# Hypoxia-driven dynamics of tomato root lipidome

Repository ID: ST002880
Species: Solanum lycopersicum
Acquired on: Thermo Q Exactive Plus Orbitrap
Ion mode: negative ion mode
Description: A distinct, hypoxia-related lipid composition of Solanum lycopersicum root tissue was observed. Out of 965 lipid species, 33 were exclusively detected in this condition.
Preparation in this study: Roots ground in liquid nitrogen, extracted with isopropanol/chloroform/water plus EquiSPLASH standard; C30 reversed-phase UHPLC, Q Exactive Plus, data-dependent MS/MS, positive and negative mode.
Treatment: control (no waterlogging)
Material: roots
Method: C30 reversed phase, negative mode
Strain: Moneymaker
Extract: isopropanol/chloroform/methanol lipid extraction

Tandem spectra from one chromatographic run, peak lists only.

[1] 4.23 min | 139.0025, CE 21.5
mz,intensity
104.846,31
111.007,51
139.002,100

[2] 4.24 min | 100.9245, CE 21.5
mz,intensity
99.924,39
100.899,1
100.925,51
100.932,100
100.962,1
101.023,1

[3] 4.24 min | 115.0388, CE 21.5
mz,intensity
68.994,6
97.930,9
99.924,100
115.039,2

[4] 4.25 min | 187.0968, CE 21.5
mz,intensity
59.012,2
83.976,2
97.930,1
98.937,2
99.924,4
113.925,4
115.919,3
116.927,2
125.059,1
125.096,46
126.099,3
142.897,4
142.928,2
143.897,4
158.892,5
159.893,5
169.086,4
171.827,1
187.097,100

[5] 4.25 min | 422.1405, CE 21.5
mz,intensity
99.924,92
100.932,28
115.919,41
116.928,8
144.922,58
168.046,5
377.143,100
391.120,8

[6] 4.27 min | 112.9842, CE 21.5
mz,intensity
68.994,100
112.984,11

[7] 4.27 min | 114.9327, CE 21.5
mz,intensity
68.994,7
97.930,10
99.924,76
114.933,100

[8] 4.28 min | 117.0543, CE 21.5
mz,intensity
73.028,5
99.924,100
100.925,16

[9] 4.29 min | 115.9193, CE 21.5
mz,intensity
99.924,11
115.919,100

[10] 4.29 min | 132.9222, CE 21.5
mz,intensity
70.878,3
100.932,9
115.919,100
116.919,4
132.922,19

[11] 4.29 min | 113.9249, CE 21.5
mz,intensity
68.994,23
69.998,19
97.930,10
113.925,100

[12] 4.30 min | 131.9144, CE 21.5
mz,intensity
99.924,9
100.932,6
115.919,100

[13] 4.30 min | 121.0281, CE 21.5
mz,intensity
94.028,5
100.925,3
105.937,2
121.028,100

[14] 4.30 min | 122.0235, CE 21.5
mz,intensity
94.018,6
94.028,35
122.024,100

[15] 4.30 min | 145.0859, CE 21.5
mz,intensity
69.989,12
83.049,3
99.924,10
100.932,79
101.059,2
101.932,7
115.919,100
116.919,10
116.927,4

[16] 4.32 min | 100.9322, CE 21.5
mz,intensity
99.924,33
100.902,1
100.925,43
100.932,100
100.965,1

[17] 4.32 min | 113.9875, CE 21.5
mz,intensity
68.994,100
69.998,92
97.930,76
113.988,23

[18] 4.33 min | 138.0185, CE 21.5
mz,intensity
70.954,19
106.974,5
108.020,10
111.007,6
138.018,100

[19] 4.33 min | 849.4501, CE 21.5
mz,intensity
59.012,14
101.059,21
112.984,5
115.075,7
125.023,10
129.091,100
158.194,5
381.152,5
417.177,12
435.185,16
502.993,5
547.273,14
631.332,6
649.343,16
668.599,5
756.267,5
793.573,5

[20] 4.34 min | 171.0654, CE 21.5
mz,intensity
109.064,16
114.933,12
115.919,11
126.881,8
127.075,100
127.112,17
135.895,8
171.065,34

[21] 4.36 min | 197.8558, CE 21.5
mz,intensity
179.795,4
197.856,100

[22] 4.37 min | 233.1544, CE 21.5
mz,intensity
59.958,1
83.049,2
109.061,1
129.019,1
159.064,1
189.200,1
233.154,100

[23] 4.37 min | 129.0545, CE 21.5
mz,intensity
68.921,32
81.987,30
84.984,45
85.028,94
99.924,100
101.023,39
125.108,28
129.054,39

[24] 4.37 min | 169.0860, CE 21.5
mz,intensity
62.889,4
70.894,15
70.899,14
71.049,8
97.065,6
125.059,9
125.096,100
134.894,6
169.086,47

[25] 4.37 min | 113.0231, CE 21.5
mz,intensity
68.994,100

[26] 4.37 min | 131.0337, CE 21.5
mz,intensity
52.919,6
54.901,7
75.101,6
85.064,18
87.044,30
94.963,6
99.924,50
113.925,100
131.034,15

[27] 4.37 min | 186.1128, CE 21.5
mz,intensity
99.924,3
105.909,3
115.919,3
125.096,65
142.896,6
158.892,5
186.113,100

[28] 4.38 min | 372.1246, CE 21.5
mz,intensity
99.924,72
100.932,23
111.028,9
115.919,51
144.922,36
177.076,10
189.129,10
191.035,10
200.858,18
212.910,14
213.916,13
327.127,100

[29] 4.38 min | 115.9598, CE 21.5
mz,intensity
99.924,100
115.961,5

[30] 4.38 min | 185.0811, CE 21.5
mz,intensity
123.080,14
125.096,17
140.899,24
141.091,100
156.894,45
156.905,8
167.070,8
185.081,65

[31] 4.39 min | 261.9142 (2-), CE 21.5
mz,intensity
69.540,13
71.160,49
71.165,42
71.168,30
98.931,16
112.984,35
144.787,15
147.920,31
149.936,100
187.095,15
193.926,37
203.857,42
204.708,15
217.923,22
489.594,18
492.535,17
494.809,17

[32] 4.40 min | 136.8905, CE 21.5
mz,intensity
52.999,2
57.021,2
93.033,12
136.890,100

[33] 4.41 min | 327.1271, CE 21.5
mz,intensity
56.936,2
72.952,2
75.007,6
110.845,2
116.927,9
137.118,2
283.135,2
327.127,100

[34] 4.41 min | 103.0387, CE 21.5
mz,intensity
51.010,9
57.033,52
99.924,13
100.924,100
103.039,38

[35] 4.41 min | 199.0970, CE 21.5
mz,intensity
96.925,36
97.931,17
98.035,18
99.925,53
110.942,56
137.096,30
152.915,22
154.894,18
155.106,99
156.894,50
199.098,100

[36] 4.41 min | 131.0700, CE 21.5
mz,intensity
85.064,18
87.044,29
99.924,56
113.023,5
113.925,100
131.070,37

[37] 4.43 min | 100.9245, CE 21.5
mz,intensity
99.924,38
100.925,46
100.932,100
100.968,1

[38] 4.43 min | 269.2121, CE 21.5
mz,intensity
78.924,5
103.951,5
269.212,100

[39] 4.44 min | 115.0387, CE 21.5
mz,intensity
68.994,9
97.930,10
99.924,100

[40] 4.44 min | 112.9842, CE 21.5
mz,intensity
68.994,100
112.984,10

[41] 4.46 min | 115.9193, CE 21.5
mz,intensity
99.924,10
115.919,100

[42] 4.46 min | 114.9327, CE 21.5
mz,intensity
68.994,7
97.930,11
99.924,74
99.955,2
114.933,100

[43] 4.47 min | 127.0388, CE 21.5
mz,intensity
65.036,26
83.049,100
87.071,33
127.039,40

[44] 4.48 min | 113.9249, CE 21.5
mz,intensity
68.994,20
69.998,15
97.930,13
113.925,100

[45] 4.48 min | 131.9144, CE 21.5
mz,intensity
99.924,11
100.932,5
115.919,100

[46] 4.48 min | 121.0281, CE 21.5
mz,intensity
94.028,4
100.924,2
121.028,100

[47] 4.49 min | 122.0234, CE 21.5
mz,intensity
61.333,5
62.518,5
70.401,42
94.028,39
113.362,7
122.023,100

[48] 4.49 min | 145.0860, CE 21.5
mz,intensity
70.092,8
70.097,4
83.049,2
99.924,8
100.932,69
101.059,3
101.932,7
115.919,100
116.919,11
116.927,7

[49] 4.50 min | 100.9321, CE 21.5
mz,intensity
99.924,38
100.899,1
100.925,47
100.932,100
100.962,1
101.023,1

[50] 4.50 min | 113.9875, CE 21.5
mz,intensity
68.994,100
69.998,84
97.930,69
113.988,23

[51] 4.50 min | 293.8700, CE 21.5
mz,intensity
57.965,3
70.034,19
70.038,17
71.012,7
99.118,3
101.088,3
112.985,4
134.893,9
155.177,4
200.858,26
220.146,8
221.154,70
222.157,11
236.105,100
237.109,17

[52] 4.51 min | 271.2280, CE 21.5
mz,intensity
99.924,2
271.228,100

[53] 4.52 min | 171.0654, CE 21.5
mz,intensity
97.930,9
109.065,12
110.871,7
111.143,6
127.075,100
127.111,14
171.065,36

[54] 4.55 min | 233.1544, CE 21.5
mz,intensity
83.049,2
97.065,1
115.919,1
119.072,1
156.988,1
159.065,1
188.943,1
201.052,1
233.154,100

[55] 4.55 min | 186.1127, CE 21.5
mz,intensity
53.956,2
62.037,3
99.924,3
125.096,55
127.888,3
142.897,6
158.892,8
169.086,4
186.113,100

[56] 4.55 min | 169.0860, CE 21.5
mz,intensity
71.049,8
94.979,3
97.065,3
125.059,6
125.096,100
134.893,8
142.141,4
169.086,34

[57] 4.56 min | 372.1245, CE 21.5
mz,intensity
99.924,56
100.932,21
115.919,36
116.928,10
144.922,52
200.858,27
212.911,14
213.919,8
247.921,7
327.127,100

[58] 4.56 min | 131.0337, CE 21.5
mz,intensity
59.984,5
85.064,11
87.044,30
98.937,7
99.924,49
111.963,5
113.925,100
131.033,13

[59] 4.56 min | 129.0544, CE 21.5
mz,intensity
68.997,100
79.025,4
84.984,5
85.028,12
99.924,14
129.054,12

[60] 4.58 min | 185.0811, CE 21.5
mz,intensity
123.080,7
125.096,21
140.899,28
141.091,100
156.894,39
185.081,63

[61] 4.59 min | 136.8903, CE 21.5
mz,intensity
70.895,10
86.074,2
93.033,15
136.891,100

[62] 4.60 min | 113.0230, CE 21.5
mz,intensity
68.994,100

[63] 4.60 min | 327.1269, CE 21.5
mz,intensity
52.897,2
53.057,2
75.007,5
99.925,2
116.927,9
309.875,2
327.127,100
